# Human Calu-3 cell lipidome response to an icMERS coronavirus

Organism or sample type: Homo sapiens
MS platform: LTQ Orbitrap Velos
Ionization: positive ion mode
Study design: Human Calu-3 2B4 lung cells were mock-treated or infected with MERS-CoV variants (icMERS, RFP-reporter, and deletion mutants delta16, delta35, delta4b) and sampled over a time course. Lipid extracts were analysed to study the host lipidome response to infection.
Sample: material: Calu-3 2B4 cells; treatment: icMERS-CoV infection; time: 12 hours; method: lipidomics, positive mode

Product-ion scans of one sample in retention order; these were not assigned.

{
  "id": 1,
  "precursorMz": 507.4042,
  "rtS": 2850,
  "mz": [253.0674,445.5323,447.5018,449.7780,451.4394,461.5442,462.4965,471.5244,479.2285,490.4875],
  "intensity": [0.56,0.33,0.77,0.89,0.29,0.54,0.78,0.45,0.34,1.00]
}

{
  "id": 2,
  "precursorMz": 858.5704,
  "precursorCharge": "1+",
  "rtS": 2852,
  "mz": [283.0038,598.5786,659.8063,673.7007,771.7283,798.8364,799.7249,800.6499,840.7378,841.5961],
  "intensity": [0.54,0.88,0.79,1.00,0.51,0.55,1.00,0.58,0.57,0.89]
}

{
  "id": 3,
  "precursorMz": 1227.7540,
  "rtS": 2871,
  "mz": [657.5269,741.8983,844.6389,889.6085,1074.1190,1095.8230,1121.1323,1128.1490,1170.3260,1209.9449],
  "intensity": [0.28,0.30,1.00,0.58,0.32,0.35,0.41,0.34,0.22,0.55]
}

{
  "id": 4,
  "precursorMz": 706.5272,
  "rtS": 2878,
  "mz": [183.9696,185.0130,186.0171,688.5790],
  "intensity": [1.00,0.23,0.11,0.07]
}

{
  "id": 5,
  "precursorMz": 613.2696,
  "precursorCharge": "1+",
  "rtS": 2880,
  "mz": [239.1652,327.3044,339.9884,594.2819,596.1623],
  "intensity": [0.44,0.33,0.24,0.05,1.00]
}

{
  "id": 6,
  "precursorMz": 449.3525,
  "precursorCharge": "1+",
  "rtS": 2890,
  "mz": [85.0574,141.1154,142.0843,148.9485,289.2295,290.1853,291.1633,308.1911,309.2633,431.4229],
  "intensity": [0.41,0.86,0.61,0.50,0.44,0.88,1.00,0.45,0.71,0.48]
}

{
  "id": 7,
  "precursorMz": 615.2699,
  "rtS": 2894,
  "mz": [239.2176,240.2721,241.2198,327.3290,328.3279,329.3618,341.0522,342.0548,596.4333,598.1486],
  "intensity": [0.26,0.07,0.10,0.35,0.30,0.08,0.05,0.14,0.07,1.00]
}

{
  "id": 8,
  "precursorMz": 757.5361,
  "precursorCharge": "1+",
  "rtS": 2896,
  "mz": [125.0001,184.0733,185.0770,186.0777],
  "intensity": [0.06,1.00,0.31,0.24]
}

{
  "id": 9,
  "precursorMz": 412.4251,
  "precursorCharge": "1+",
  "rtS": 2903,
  "mz": [123.1170,156.1381,171.0051,189.0156,217.0182,218.0210,300.3270,301.1412,334.1718,394.4027],
  "intensity": [0.10,0.19,0.07,0.21,0.12,0.13,0.31,1.00,0.06,0.19]
}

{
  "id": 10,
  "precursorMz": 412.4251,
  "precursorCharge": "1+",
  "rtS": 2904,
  "mz": [216.9566,217.9668,300.3242,301.1531,352.2718,370.2814,376.3867,377.3546,394.3149,395.3739],
  "intensity": [0.15,0.12,0.28,0.50,0.13,0.09,0.11,0.10,1.00,0.58]
}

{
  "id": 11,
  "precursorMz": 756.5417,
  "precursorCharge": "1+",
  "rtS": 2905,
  "mz": [183.9755,184.9703,185.9680,615.5834,697.4663],
  "intensity": [1.00,0.28,0.11,0.09,0.13]
}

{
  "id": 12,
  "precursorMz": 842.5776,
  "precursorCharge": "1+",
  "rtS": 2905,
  "mz": [114.9665,184.0731,207.1920,251.1149,356.2701,463.2200,464.2231,544.9146,712.1962,741.4375],
  "intensity": [0.06,1.00,0.06,0.05,0.07,0.51,0.56,0.06,0.06,0.09]
}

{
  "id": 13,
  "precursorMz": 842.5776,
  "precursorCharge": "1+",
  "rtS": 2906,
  "mz": [184.1496,485.3549,657.7434,741.5188,767.7244,768.6682,782.8424,783.6367,824.7369,825.6072],
  "intensity": [0.10,0.09,0.40,0.25,0.09,1.00,0.17,0.28,0.58,0.15]
}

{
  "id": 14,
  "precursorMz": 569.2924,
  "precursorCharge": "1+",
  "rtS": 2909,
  "mz": [401.1068,457.1693,513.2318],
  "intensity": [0.19,1.00,0.15]
}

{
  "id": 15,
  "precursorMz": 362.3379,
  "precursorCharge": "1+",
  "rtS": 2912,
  "mz": [109.0816,137.1512,264.2358,270.2937,280.9392,305.2760,318.3163,319.3003,344.2739,345.2441],
  "intensity": [0.26,0.16,0.16,0.15,0.18,0.24,0.18,0.16,1.00,0.68]
}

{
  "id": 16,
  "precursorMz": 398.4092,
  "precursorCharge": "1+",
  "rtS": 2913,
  "mz": [170.1984,199.1884,299.2797,338.3093,340.2747,354.3365,356.2961,363.4349,370.4209,381.3759],
  "intensity": [0.10,0.17,1.00,0.15,0.15,0.11,0.10,0.14,0.91,0.45]
}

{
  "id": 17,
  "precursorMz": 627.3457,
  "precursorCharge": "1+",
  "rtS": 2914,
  "mz": [314.9920,339.2796,340.4042,341.2863,342.3705,345.3004,585.0825,608.6154,609.5735,610.3759],
  "intensity": [0.45,1.00,0.20,0.77,0.68,0.21,0.22,0.28,0.60,0.18]
}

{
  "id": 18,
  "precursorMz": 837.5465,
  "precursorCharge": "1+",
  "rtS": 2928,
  "mz": [146.9819,184.0732,465.1653,569.4533,615.5493,652.5363,669.8289,693.4453,752.5153,820.9763],
  "intensity": [0.33,1.00,0.08,0.53,0.07,0.10,0.08,0.28,0.28,0.08]
}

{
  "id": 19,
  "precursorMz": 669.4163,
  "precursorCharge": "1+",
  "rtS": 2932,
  "mz": [340.1797,395.3472,545.7191,593.7116,609.4598,611.5350,613.4682,624.3588,651.5132,652.4937],
  "intensity": [0.14,0.11,0.16,0.24,0.24,1.00,0.14,0.13,0.99,0.33]
}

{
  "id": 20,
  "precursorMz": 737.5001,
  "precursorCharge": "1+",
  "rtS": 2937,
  "mz": [184.0527,379.3742,482.5538,483.5249,596.5844,639.5928,677.5506,678.7045,679.6732,719.5425],
  "intensity": [0.57,0.29,0.34,0.71,0.40,0.45,0.42,0.35,0.55,1.00]
}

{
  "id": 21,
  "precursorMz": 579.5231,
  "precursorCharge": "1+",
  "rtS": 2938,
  "mz": [239.1649,240.1479,247.1835,248.1961,265.2014,266.1867,267.2027,321.2661,322.2710,504.5363],
  "intensity": [0.46,0.39,0.23,0.17,0.97,1.00,0.13,0.23,0.32,0.25]
}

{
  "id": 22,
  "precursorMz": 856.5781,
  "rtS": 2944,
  "mz": [184.0074,184.9948,186.0765,657.6487,671.7404,769.6740,796.6755,797.7048,838.8149,839.8527],
  "intensity": [1.00,0.18,0.05,0.05,0.06,0.07,0.08,0.10,0.18,0.06]
}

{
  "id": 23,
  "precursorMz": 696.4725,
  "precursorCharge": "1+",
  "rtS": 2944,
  "mz": [133.0857,184.0732,185.0777,186.0785,191.7822,511.2616,550.1693,567.3230,610.6603,623.3873],
  "intensity": [0.18,1.00,0.41,0.26,0.18,0.49,0.16,0.45,0.16,0.30]
}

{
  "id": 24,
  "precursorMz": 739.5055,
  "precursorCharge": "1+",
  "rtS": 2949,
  "mz": [210.9607,265.1909,285.3048,303.2183,321.2561,419.2559,457.3652,475.3583,603.5994,679.5038],
  "intensity": [0.25,0.75,0.24,0.52,0.28,0.28,0.33,0.38,1.00,0.48]
}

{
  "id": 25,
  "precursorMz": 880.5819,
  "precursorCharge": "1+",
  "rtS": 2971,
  "mz": [183.9603,286.9476,568.6125,569.3899,625.3881,821.7186,862.6561,863.6375],
  "intensity": [0.41,1.00,0.04,0.05,0.06,0.07,0.24,0.06]
}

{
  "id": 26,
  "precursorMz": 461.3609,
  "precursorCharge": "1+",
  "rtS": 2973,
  "mz": [85.0360,99.0327,113.0449,141.0423,148.9085,155.0540,289.0967,303.1667,307.1656,321.1825],
  "intensity": [0.34,0.39,0.11,0.68,0.14,0.66,1.00,0.80,0.35,0.29]
}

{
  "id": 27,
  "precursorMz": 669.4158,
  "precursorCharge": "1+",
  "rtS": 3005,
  "mz": [250.1476,488.7037,506.8391,545.4754,609.4666,611.4318,650.7046,651.5777,652.4725,660.3167],
  "intensity": [0.10,0.11,0.06,0.05,0.05,1.00,0.07,0.37,0.07,0.05]
}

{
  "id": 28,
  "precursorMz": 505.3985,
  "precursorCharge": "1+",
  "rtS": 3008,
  "mz": [95.0857,109.1015,123.1163,167.0983,238.1328,331.9962,385.3658,410.9624,411.0041,487.3980],
  "intensity": [0.77,0.94,1.00,0.55,0.54,0.58,0.61,0.51,0.52,0.73]
}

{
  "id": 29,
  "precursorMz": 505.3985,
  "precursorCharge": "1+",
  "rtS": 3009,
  "mz": [445.4373,447.4200,449.5287,469.4930,486.6572,487.5092,488.4324,489.3459,496.3266,497.1613],
  "intensity": [0.11,0.11,0.06,0.07,0.09,1.00,0.30,0.06,0.09,0.11]
}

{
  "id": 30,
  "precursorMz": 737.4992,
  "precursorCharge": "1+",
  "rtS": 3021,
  "mz": [184.0078,184.9830,639.5393,679.5424],
  "intensity": [1.00,0.10,0.28,0.17]
}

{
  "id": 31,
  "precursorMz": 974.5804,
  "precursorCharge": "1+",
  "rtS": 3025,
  "mz": [607.7156,627.7574,748.6873,780.7485,788.7775,789.8147,806.7215,814.8367,916.8531,956.8733],
  "intensity": [0.27,0.53,0.47,0.43,0.18,0.66,0.15,0.12,1.00,0.57]
}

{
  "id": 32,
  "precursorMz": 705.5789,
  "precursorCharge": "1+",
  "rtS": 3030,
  "mz": [184.0735,185.0771,186.0779],
  "intensity": [1.00,0.26,0.11]
}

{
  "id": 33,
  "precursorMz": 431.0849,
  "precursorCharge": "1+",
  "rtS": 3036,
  "mz": [341.1342,342.1221,343.1061,360.1074,361.0637],
  "intensity": [0.23,0.37,1.00,0.06,0.16]
}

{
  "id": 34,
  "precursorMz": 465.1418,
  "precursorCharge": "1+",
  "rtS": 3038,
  "mz": [149.0448,151.0412,282.7284,342.0173,343.0157,344.0159,360.0292,361.0267,362.0257,432.0882],
  "intensity": [0.14,0.09,0.07,0.23,0.49,1.00,0.16,0.31,0.68,0.32]
}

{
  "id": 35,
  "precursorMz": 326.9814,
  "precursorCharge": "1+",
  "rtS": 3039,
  "mz": [311.9601,326.9847],
  "intensity": [0.01,1.00]
}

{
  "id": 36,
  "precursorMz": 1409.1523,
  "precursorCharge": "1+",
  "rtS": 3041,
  "mz": [703.8229,704.8060,705.7249,706.6754,718.7302,886.8083,887.7858,888.7271,889.7148],
  "intensity": [0.58,1.00,0.62,0.14,0.04,0.27,0.65,0.60,0.16]
}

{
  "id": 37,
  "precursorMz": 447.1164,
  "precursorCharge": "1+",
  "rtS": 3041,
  "mz": [147.0658,149.0450,151.0417,326.9826,341.0188,342.0191,343.0157,359.0285,360.0302,361.0264],
  "intensity": [0.07,0.31,0.09,0.09,0.13,0.15,1.00,0.10,0.08,0.63]
}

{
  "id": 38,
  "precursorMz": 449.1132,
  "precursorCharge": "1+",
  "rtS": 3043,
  "mz": [149.0449,149.0625,151.0418,328.9824,343.0154,344.0161,345.0134,361.0266,362.0251,363.0245],
  "intensity": [0.37,0.11,0.34,0.12,0.47,0.29,1.00,0.30,0.18,0.68]
}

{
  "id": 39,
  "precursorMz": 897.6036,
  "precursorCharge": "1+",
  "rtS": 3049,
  "mz": [628.8660,637.6564,651.6508,654.7356,703.6304,712.1887,712.7910,810.6547,879.7544,880.7553],
  "intensity": [0.30,0.72,0.24,0.18,1.00,0.22,0.50,0.25,0.66,0.22]
}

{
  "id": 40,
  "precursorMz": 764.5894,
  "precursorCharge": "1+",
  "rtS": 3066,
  "mz": [183.9647,577.6813,578.6140,579.5903,623.5789,666.5350,706.5762],
  "intensity": [0.11,0.06,0.07,0.36,0.17,0.10,1.00]
}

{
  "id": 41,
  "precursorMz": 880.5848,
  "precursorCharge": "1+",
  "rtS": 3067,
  "mz": [184.0049,538.5939,556.5723,718.6961,793.5274,821.7149,822.7681,862.7154],
  "intensity": [0.08,0.12,1.00,0.11,0.13,0.08,0.04,0.07]
}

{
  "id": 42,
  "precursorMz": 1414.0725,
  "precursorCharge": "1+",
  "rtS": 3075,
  "mz": [706.6871,707.5640,708.5148,720.6440,721.6313,889.6603,890.6986],
  "intensity": [0.89,1.00,0.22,0.13,0.14,0.05,0.07]
}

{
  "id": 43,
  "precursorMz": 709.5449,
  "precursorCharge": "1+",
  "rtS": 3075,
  "mz": [184.0734,185.0770,186.0778],
  "intensity": [1.00,0.35,0.24]
}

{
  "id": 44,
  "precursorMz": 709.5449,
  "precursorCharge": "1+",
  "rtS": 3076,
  "mz": [184.0379,185.0069,186.0289],
  "intensity": [1.00,0.37,0.25]
}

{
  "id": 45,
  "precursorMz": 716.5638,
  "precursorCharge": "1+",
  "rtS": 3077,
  "mz": [183.9872,536.6464,554.6530,575.5616,698.5667,699.4781],
  "intensity": [1.00,0.12,0.04,0.12,0.77,0.09]
}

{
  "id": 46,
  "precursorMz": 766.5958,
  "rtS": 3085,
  "mz": [146.9819,184.0734,185.0771,338.2766,561.4866,583.4699,625.5117,668.4614,707.4609],
  "intensity": [0.30,1.00,0.11,0.04,0.15,0.45,0.17,0.14,0.22]
}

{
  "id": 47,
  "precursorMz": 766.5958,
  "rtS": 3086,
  "mz": [183.9673,583.5123,623.5455,624.5755,625.5514,668.5513,707.4999,708.5610,748.7745],
  "intensity": [0.12,0.19,0.05,0.06,0.60,0.15,1.00,0.48,0.04]
}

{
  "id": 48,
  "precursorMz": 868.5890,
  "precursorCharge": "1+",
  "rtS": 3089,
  "mz": [361.1687,564.3572,627.7142,683.6866,728.6778,770.7474,781.6353,809.8721,850.6216,851.7386],
  "intensity": [0.19,0.67,0.20,1.00,0.82,0.24,0.63,0.19,0.59,0.32]
}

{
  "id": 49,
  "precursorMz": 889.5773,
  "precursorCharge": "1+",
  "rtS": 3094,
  "mz": [95.0855,184.0734,271.2403,289.2528,341.3054,345.2797,363.2900,424.4301,532.8037,563.3888],
  "intensity": [0.06,1.00,0.07,0.32,0.12,0.13,0.10,0.06,0.06,0.06]
}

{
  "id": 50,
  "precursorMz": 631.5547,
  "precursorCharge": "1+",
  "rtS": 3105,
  "mz": [163.0628,267.2444,268.2487,272.1981,289.2385,290.3058,345.2984,346.2957,347.2743,556.6109],
  "intensity": [0.19,0.20,0.17,0.17,0.25,0.26,0.79,1.00,0.18,0.22]
}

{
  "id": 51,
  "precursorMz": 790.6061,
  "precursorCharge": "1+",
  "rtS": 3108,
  "mz": [184.0284,603.6674,604.6625,605.6880,649.6655,692.5814,731.8712,732.6901,772.6778],
  "intensity": [0.27,0.06,0.08,0.66,0.49,0.06,0.05,1.00,0.07]
}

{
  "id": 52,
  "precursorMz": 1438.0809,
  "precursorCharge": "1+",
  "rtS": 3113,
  "mz": [706.5806,720.6006,732.6074,733.5745,746.6111,889.6017,915.6598,1379.0393],
  "intensity": [0.93,0.12,1.00,0.04,0.15,0.06,0.06,0.05]
}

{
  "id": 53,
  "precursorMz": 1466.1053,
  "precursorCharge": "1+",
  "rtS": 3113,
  "mz": [98.9840,124.9999,184.0734,185.0770,186.0778],
  "intensity": [0.04,0.11,1.00,0.17,0.05]
}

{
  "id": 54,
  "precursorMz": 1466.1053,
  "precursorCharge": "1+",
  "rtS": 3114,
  "mz": [732.8192,733.7472,734.6618,746.7478,747.7335,748.6936,916.7864,917.7349,1407.1711],
  "intensity": [0.56,1.00,0.54,0.08,0.13,0.08,0.06,0.04,0.05]
}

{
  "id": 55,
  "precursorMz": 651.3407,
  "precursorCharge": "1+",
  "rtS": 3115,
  "mz": [277.3283,295.2918,322.0437,341.4215,632.7361,633.7281,634.4213],
  "intensity": [0.12,0.99,0.55,0.06,0.07,0.28,1.00]
}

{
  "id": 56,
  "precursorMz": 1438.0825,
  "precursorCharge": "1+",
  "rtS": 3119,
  "mz": [706.7112,707.6762,708.6588,720.6868,721.7084,732.7407,733.7019,734.6911,746.6570,747.7038],
  "intensity": [0.81,0.91,0.17,0.12,0.14,0.87,1.00,0.20,0.12,0.16]
}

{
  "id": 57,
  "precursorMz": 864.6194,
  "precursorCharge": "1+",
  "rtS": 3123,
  "mz": [522.7297,540.5670,653.7021,679.6465,702.6138,763.5273,782.7925,805.7838,806.6647,846.7494],
  "intensity": [0.08,1.00,0.29,0.22,0.11,0.04,0.04,0.05,0.87,0.15]
}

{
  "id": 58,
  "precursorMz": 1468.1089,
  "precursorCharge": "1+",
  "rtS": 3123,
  "mz": [124.9999,184.0735,185.0771,186.0779],
  "intensity": [0.06,1.00,0.24,0.12]
}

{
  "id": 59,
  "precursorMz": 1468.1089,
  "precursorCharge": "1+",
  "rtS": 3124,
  "mz": [732.6554,733.6455,734.6455,735.6167,736.5892,747.6406,748.6361,749.6428,917.7258,1409.0806],
  "intensity": [0.26,0.75,1.00,0.71,0.27,0.11,0.15,0.10,0.05,0.08]
}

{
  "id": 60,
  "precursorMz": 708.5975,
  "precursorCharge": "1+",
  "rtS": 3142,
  "mz": [184.0734,185.0770,186.0778],
  "intensity": [1.00,0.33,0.24]
}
